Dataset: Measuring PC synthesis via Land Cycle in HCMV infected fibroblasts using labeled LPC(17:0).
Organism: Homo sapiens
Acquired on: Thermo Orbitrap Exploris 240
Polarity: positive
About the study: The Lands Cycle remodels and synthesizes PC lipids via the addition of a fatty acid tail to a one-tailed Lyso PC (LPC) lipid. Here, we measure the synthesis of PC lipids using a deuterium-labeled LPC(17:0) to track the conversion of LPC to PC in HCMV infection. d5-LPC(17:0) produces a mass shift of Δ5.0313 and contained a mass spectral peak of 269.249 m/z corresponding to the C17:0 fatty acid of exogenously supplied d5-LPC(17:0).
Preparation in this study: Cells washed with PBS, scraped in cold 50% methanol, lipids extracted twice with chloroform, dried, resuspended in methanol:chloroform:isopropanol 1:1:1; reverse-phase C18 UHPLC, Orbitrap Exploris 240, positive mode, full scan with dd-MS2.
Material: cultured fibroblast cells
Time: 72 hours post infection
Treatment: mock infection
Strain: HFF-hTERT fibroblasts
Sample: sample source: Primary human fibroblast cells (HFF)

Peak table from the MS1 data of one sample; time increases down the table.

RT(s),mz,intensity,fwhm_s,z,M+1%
1091,767.4134,4.6e4,22,-,-
1091,574.4103,4.1e4,4,-,-
1092,642.3427,5.4e4,57,-,-
1093,526.4312,5.1e4,54,-,-
1093,549.3613,4.5e4,127,-,-
1093,660.6143,4.0e4,16,-,-
1094,453.2248,1.8e5,463,-,-
1094,702.4002,5.5e4,11,-,-
1094,720.4107,5.4e4,43,-,-
1095,484.1555,1.4e5,228,-,-
1095,579.4020,4.0e4,55,-,-
1095,786.4943,4.0e4,95,-,-
1096,572.4369,1.6e5,420,-,-
1096,492.3322,4.0e4,64,-,-
1096,712.6451,1.6e5,105,-,-
1096,751.5622,5.4e4,3,-,-
1096,485.3875,5.2e4,41,-,-
1096,970.8787,4.1e4,47,-,-
1098,212.2009,7.6e4,313,-,-
1098,538.1629,4.3e4,38,-,-
1099,441.1888,6.3e4,168,-,-
1103,665.4603,4.1e4,136,-,-
1103,656.5825,3.5e5,410,-,-
1103,484.3844,1.6e5,354,-,-
1103,503.3561,1.4e5,156,-,-
1104,498.3999,1.4e5,373,-,-
1104,804.5049,5.5e4,54,-,-
1105,674.5052,9.4e4,269,-,-
1108,529.4136,4.8e4,11,-,-
1109,479.3198,1.9e5,434,-,-
1109,339.3451,1.3e5,284,-,-
1109,587.4558,4.6e4,40,-,-
1109,631.4823,4.5e4,18,-,-
1109,449.2728,4.2e4,207,-,-
1109,514.3526,4.1e4,57,-,-
1110,576.4175,5.0e4,13,-,-
1110,527.3196,6.8e4,52,-,-
1111,630.5577,3.9e4,18,-,-
1111,725.3662,1.0e5,223,-,-
1111,209.2012,8.4e4,153,-,-
1111,596.3583,5.5e4,42,-,-
1111,963.9134,4.6e4,27,-,-
1111,585.4833,3.9e4,58,-,-
1118,440.3583,9.8e4,398,1,28
1118,572.4884,1.2e5,195,-,-
1118,532.2751,5.2e4,28,-,-
1122,503.1076,4.0e4,32,-,-
1128,415.2726,3.9e4,13,-,-
1129,467.1651,1.2e5,366,-,-
1135,907.2602,4.5e4,21,-,-
1136,536.3370,4.7e4,13,-,-
1142,506.3476,9.4e4,187,-,-
1142,364.1601,4.9e4,15,-,-
1142,282.2791,4.3e4,38,-,-
1142,772.2739,4.2e4,37,-,-
1148,946.8787,4.8e4,24,-,-
1153,585.4834,4.0e4,33,-,-
1154,908.2586,4.2e4,45,-,-
1161,474.3214,3.9e4,28,-,-
1168,570.4575,5.0e4,21,-,-
1168,462.1466,4.1e4,150,-,-
1169,349.2949,4.6e4,40,-,-
1170,535.3968,2.7e5,585,-,-
1171,549.3613,4.2e4,20,-,-
1174,550.2173,4.2e4,16,-,-
1177,214.2165,7.4e4,178,-,-
1185,443.2985,4.9e4,10,-,-
1186,811.7582,4.1e4,19,-,-
1187,707.3561,4.3e4,33,-,-
1187,966.8478,4.0e4,7,-,-
1188,490.3162,5.3e4,15,-,-
1194,428.1761,9.3e4,398,-,-
1194,514.3950,8.3e4,391,-,-
1194,957.8676,6.4e4,20,-,-
1194,942.8481,4.1e4,64,-,-
1194,429.2402,4.0e4,193,-,-
1195,483.2717,3.3e5,491,-,-
1195,417.1439,7.6e4,357,-,-
1195,906.7610,6.3e4,4,-,-
1195,499.4034,4.2e4,121,-,-
1197,902.7290,4.4e4,44,-,-
1198,380.3525,6.9e4,55,-,-
1202,690.4999,4.3e4,47,-,-
1204,489.3032,5.2e4,42,-,-
1207,449.1546,5.5e4,145,-,-
1207,573.4919,5.0e4,12,-,-
1211,464.2643,1.4e5,487,-,-
1211,357.3184,8.3e4,117,-,-
1218,372.3473,4.4e4,11,-,-
1219,306.2769,8.3e4,185,-,-
1221,495.2716,4.1e4,52,-,-
1225,286.3014,4.5e4,37,-,-
1226,603.1402,4.0e4,124,-,-
1227,415.2115,5.5e4,40,-,-
1237,474.3216,4.0e4,9,-,-
1238,399.3377,4.0e4,15,-,-
1239,804.5048,4.0e4,9,-,-
1243,396.3321,8.6e4,63,-,-
1243,335.2792,6.2e4,74,-,-
1243,430.2589,4.9e4,42,-,-
